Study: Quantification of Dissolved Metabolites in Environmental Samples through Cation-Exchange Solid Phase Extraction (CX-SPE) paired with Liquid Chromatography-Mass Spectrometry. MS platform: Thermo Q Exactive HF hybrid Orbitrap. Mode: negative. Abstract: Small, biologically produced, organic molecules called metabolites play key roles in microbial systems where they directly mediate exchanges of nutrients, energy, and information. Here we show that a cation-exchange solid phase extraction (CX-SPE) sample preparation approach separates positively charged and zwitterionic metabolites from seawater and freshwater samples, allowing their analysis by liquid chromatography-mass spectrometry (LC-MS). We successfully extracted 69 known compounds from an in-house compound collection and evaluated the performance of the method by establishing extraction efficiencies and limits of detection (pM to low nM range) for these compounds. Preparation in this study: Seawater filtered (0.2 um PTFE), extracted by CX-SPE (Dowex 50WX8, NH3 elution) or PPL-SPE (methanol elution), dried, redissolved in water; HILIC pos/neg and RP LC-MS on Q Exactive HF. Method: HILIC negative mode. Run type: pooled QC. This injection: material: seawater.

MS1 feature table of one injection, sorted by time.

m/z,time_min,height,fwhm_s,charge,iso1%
417.976,13.30,3.7e4,43,-,-
61.116,13.32,1.3e5,17,-,-
115.014,13.32,4.5e4,9,-,-
79.029,13.32,4.3e4,12,-,-
149.054,13.32,3.8e4,38,-,-
212.015,13.34,4.9e4,7,-,-
138.940,13.34,4.5e4,89,-,-
114.935,13.36,9.2e4,13,-,-
139.006,13.37,1.2e5,32,-,-
124.001,13.39,3.6e4,53,-,-
115.003,13.42,1.7e5,35,-,-
400.868,13.42,1.2e5,85,-,-
246.930,13.42,7.7e4,14,-,-
227.036,13.42,4.4e4,6,-,-
61.996,13.44,2.7e5,44,-,-
204.913,13.44,9.4e4,93,-,-
212.132,13.44,7.1e4,41,-,-
339.200,13.44,4.2e4,74,-,-
347.887,13.44,4.2e4,5,-,-
352.895,13.44,4.0e4,10,-,-
313.931,13.44,3.8e4,38,-,-
258.921,13.44,3.8e4,5,-,-
152.986,13.47,7.2e4,17,-,-
416.842,13.50,6.1e4,11,-,-
305.088,13.52,4.6e4,10,-,-
66.009,13.54,2.2e5,18,-,-
84.019,13.54,1.0e5,9,-,-
166.062,13.54,9.2e4,4,-,-
268.925,13.54,9.2e4,74,-,-
79.029,13.54,6.4e4,13,-,-
217.072,13.54,4.7e4,18,-,-
164.065,13.54,4.7e4,13,-,-
115.014,13.54,4.4e4,4,-,-
246.898,13.54,4.3e4,109,-,-
168.077,13.54,3.9e4,15,-,-
124.051,13.55,2.5e5,28,-,-
61.027,13.55,6.1e4,13,-,-
101.980,13.55,4.7e4,40,-,-
241.085,13.55,4.4e4,35,-,-
215.002,13.55,3.8e4,15,-,-
180.077,13.63,4.3e4,17,-,-
137.046,13.63,3.9e4,13,-,-
281.052,13.65,6.3e4,13,-,-
212.018,13.67,6.3e4,24,-,-
122.035,13.68,2.3e5,7,-,-
115.014,13.68,3.7e4,26,-,-
61.001,13.70,1.8e5,6,-,-
61.027,13.70,7.2e4,9,-,-
155.988,13.72,4.2e4,9,-,-
212.134,13.73,4.7e4,10,-,-
61.005,13.75,4.1e4,8,-,-
560.877,13.75,3.8e4,6,-,-
176.046,13.77,3.7e4,25,-,-
180.958,13.83,7.0e4,94,-,-
114.935,13.85,9.3e4,9,-,-
185.046,13.86,4.1e4,49,-,-
61.017,13.88,2.4e5,4,-,-
212.235,13.88,4.1e4,10,-,-
211.912,13.90,6.5e4,12,-,-
212.132,13.90,5.6e4,13,-,-
61.017,13.91,1.7e5,7,-,-
139.006,13.91,9.6e4,23,-,-
235.121,13.91,3.8e4,25,-,-
61.002,13.93,1.8e5,8,-,-
114.935,13.93,9.4e4,10,-,-
61.027,13.93,5.9e4,23,-,-
66.009,13.99,2.6e5,10,-,-
166.062,13.99,8.9e4,15,-,-
188.093,13.99,4.6e4,53,-,-
215.094,13.99,4.4e4,28,-,-
176.057,13.99,4.1e4,33,-,-
109.941,14.01,5.4e4,48,-,-
158.016,14.01,4.1e4,86,-,-
205.073,14.03,5.7e4,26,-,-
229.084,14.03,4.2e4,21,-,-
172.051,14.03,4.0e4,11,-,-
139.937,14.03,3.9e4,29,-,-
212.131,14.04,7.1e4,10,-,-
132.019,14.04,4.7e4,11,-,-
147.056,14.08,3.8e4,22,-,-
61.116,14.09,1.6e5,18,-,-
188.944,14.09,3.9e4,12,-,-
137.940,14.11,2.0e5,102,-,-
186.947,14.12,1.2e5,15,-,-
61.017,14.14,2.6e5,4,-,-
114.935,14.14,8.4e4,16,-,-
211.912,14.14,7.7e4,5,-,-
203.985,14.14,3.7e4,12,-,-
328.934,14.16,9.9e4,12,-,-
368.925,14.16,6.2e4,14,-,-
95.013,14.16,5.9e4,16,-,-
150.970,14.16,5.5e4,12,-,-
227.034,14.16,4.1e4,32,-,-
222.968,14.17,2.3e5,15,-,-
157.984,14.17,5.1e4,17,-,-
143.070,14.17,4.4e4,22,-,-
164.065,14.17,4.1e4,11,-,-
141.066,14.17,3.8e4,58,-,-
61.001,14.19,2.9e5,16,-,-
262.961,14.19,1.2e5,15,-,-
171.983,14.19,1.0e5,15,-,-
374.952,14.19,7.2e4,13,-,-
100.490,14.21,1.5e5,9,-,-
79.956,14.21,1.4e5,16,-,-
434.898,14.21,5.1e4,15,-,-
149.008,14.22,1.4e5,43,-,-
227.039,14.22,5.7e4,27,-,-
158.975,14.22,3.8e4,12,-,-
172.051,14.22,3.8e4,7,-,-
156.991,14.24,8.0e4,13,-,-
61.027,14.24,7.4e4,16,-,-
61.004,14.30,3.8e4,8,-,-
116.958,14.32,6.9e4,61,-,-
182.009,14.35,4.2e4,9,-,-
204.497,14.37,7.0e4,18,-,-
107.986,14.37,5.2e4,24,-,-
166.062,14.39,1.1e5,27,-,-
212.017,14.39,6.4e4,37,-,-
104.024,14.39,6.0e4,5,-,-
79.029,14.39,5.4e4,27,-,-
180.077,14.39,4.9e4,41,-,-
143.035,14.39,4.8e4,22,-,-
177.041,14.39,4.5e4,25,-,-
172.070,14.39,4.1e4,35,-,-
61.028,14.39,4.1e4,6,-,-
61.017,14.42,1.7e5,8,-,-
161.046,14.42,1.3e5,44,-,-
159.030,14.42,7.6e4,6,-,-
151.062,14.42,6.5e4,21,-,-
199.073,14.42,6.0e4,22,-,-
232.084,14.42,5.5e4,13,-,-
176.046,14.42,5.4e4,26,-,-
227.105,14.42,5.4e4,9,-,-
135.038,14.42,4.8e4,14,-,-
137.054,14.42,4.1e4,18,-,-
230.068,14.42,4.0e4,10,-,-
223.073,14.42,4.0e4,11,-,-
148.062,14.42,3.8e4,66,-,-
75.993,14.42,3.7e4,8,-,-
112.014,14.42,3.6e4,8,-,-
150.962,14.44,3.6e4,21,-,-
125.899,14.47,6.1e4,40,-,-
137.046,14.47,4.6e4,20,-,-
94.040,14.47,3.9e4,45,-,-
153.030,14.47,3.7e4,18,-,-
186.987,14.47,3.6e4,10,-,-
94.004,14.48,7.4e4,17,-,-
164.065,14.48,3.8e4,21,-,-
135.030,14.50,7.8e4,19,-,-
196.062,14.50,6.9e4,25,-,-
255.100,14.50,6.6e4,23,-,-
185.046,14.50,6.4e4,12,-,-
117.020,14.50,6.1e4,21,-,-
242.105,14.50,5.4e4,18,-,-
218.105,14.50,4.4e4,22,-,-
224.094,14.50,4.4e4,18,-,-
240.089,14.50,4.3e4,15,-,-
162.030,14.50,4.2e4,23,-,-
197.083,14.50,4.1e4,8,-,-
135.019,14.50,4.1e4,43,-,-
176.057,14.50,4.0e4,23,-,-
147.056,14.50,4.0e4,22,-,-
251.105,14.50,3.9e4,30,-,-
119.060,14.52,8.7e4,27,-,-
370.864,14.52,4.6e4,13,-,-
61.017,14.53,2.2e5,13,-,-
76.987,14.53,7.2e4,35,-,-
212.132,14.53,6.6e4,29,-,-
76.003,14.53,6.1e4,23,-,-
330.871,14.55,6.5e4,22,-,-
257.940,14.55,4.4e4,16,-,-
89.990,14.55,4.2e4,33,-,-
288.950,14.57,2.0e5,25,-,-
117.045,14.57,5.3e4,35,-,-
207.088,14.57,4.0e4,18,-,-
93.045,14.57,3.7e4,16,-,-
155.036,14.58,5.9e4,22,-,-
227.036,14.58,4.7e4,16,-,-
229.084,14.58,3.8e4,32,-,-
61.004,14.60,4.8e4,9,-,-
241.085,14.60,4.3e4,35,-,-
61.001,14.61,2.9e5,5,-,-
210.972,14.63,1.6e5,20,-,-
89.013,14.63,1.3e5,19,-,-
264.899,14.63,1.1e5,19,-,-
142.040,14.63,8.3e4,22,-,-
158.035,14.63,5.7e4,35,-,-
172.051,14.63,5.1e4,24,-,-
230.105,14.63,4.9e4,32,-,-
182.047,14.63,4.6e4,24,-,-
257.116,14.63,4.4e4,17,-,-
219.088,14.63,4.0e4,24,-,-
132.039,14.63,3.9e4,22,-,-
224.906,14.65,2.0e5,21,-,-
300.866,14.65,7.0e4,19,-,-
119.043,14.65,3.6e4,40,-,-
122.054,14.65,3.6e4,22,-,-
262.954,14.66,9.1e4,10,-,-
110.969,14.66,3.6e4,20,-,-
181.328,14.68,4.2e4,19,-,-
